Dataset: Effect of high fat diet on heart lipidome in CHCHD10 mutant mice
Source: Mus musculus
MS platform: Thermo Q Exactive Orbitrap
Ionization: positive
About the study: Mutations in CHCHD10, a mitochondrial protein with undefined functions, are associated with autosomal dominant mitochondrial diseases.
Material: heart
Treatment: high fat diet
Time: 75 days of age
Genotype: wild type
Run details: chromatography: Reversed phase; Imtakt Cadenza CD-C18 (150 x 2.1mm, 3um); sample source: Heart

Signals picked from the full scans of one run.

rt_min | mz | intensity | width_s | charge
19.48 | 338.3414 | 4.2e5 | 18 | -
19.48 | 844.6504 | 3.0e5 | 8 | -
19.50 | 655.4691 | 1.5e6 | 6 | -
19.50 | 703.5755 | 4.6e5 | 16 | -
19.50 | 383.3303 | 3.7e5 | 5 | -
19.50 | 536.1644 | 3.3e5 | 6 | -
19.52 | 639.4954 | 3.2e6 | 6 | 1
19.52 | 848.2718 | 1.1e6 | 7 | 1
19.52 | 940.6684 | 9.9e5 | 7 | -
19.52 | 459.3018 | 6.6e5 | 7 | -
19.54 | 617.5128 | 5.7e6 | 7 | 1
19.54 | 708.5119 | 3.2e6 | 8 | 1
19.54 | 676.5260 | 2.6e6 | 8 | 1
19.54 | 707.4898 | 1.8e6 | 6 | -
19.54 | 685.4365 | 1.4e6 | 6 | 1
19.54 | 1186.7620 | 1.1e6 | 7 | -
19.54 | 392.2916 | 8.3e5 | 10 | -
19.54 | 738.5829 | 6.9e5 | 8 | -
19.54 | 701.4074 | 6.7e5 | 5 | -
19.55 | 736.5435 | 5.7e6 | 8 | 1
19.55 | 723.5094 | 5.4e6 | 8 | 1
19.55 | 960.7688 | 4.7e6 | 9 | 1
19.55 | 850.6285 | 4.4e6 | 8 | 1
19.55 | 607.3894 | 2.3e6 | 7 | -
19.55 | 502.2920 | 1.4e6 | 10 | -
19.55 | 733.5578 | 7.6e5 | 9 | -
19.57 | 484.2821 | 1.3e6 | 7 | -
19.57 | 361.2731 | 9.3e5 | 7 | -
19.59 | 611.5406 | 3.1e6 | 9 | 1
19.61 | 762.5423 | 3.3e6 | 7 | -
19.61 | 490.4252 | 2.5e6 | 13 | -
19.63 | 473.3983 | 3.8e6 | 10 | -
19.63 | 491.4287 | 1.6e6 | 7 | -
19.65 | 827.5737 | 3.1e6 | 16 | 1
19.65 | 799.6049 | 1.7e6 | 8 | 2
19.65 | 773.5860 | 1.4e6 | 10 | -
19.69 | 788.4751 | 2.5e6 | 12 | -
19.69 | 844.6058 | 2.3e6 | 10 | 1
19.69 | 474.4022 | 1.4e6 | 12 | -
19.71 | 540.5339 | 2.2e6 | 10 | 1
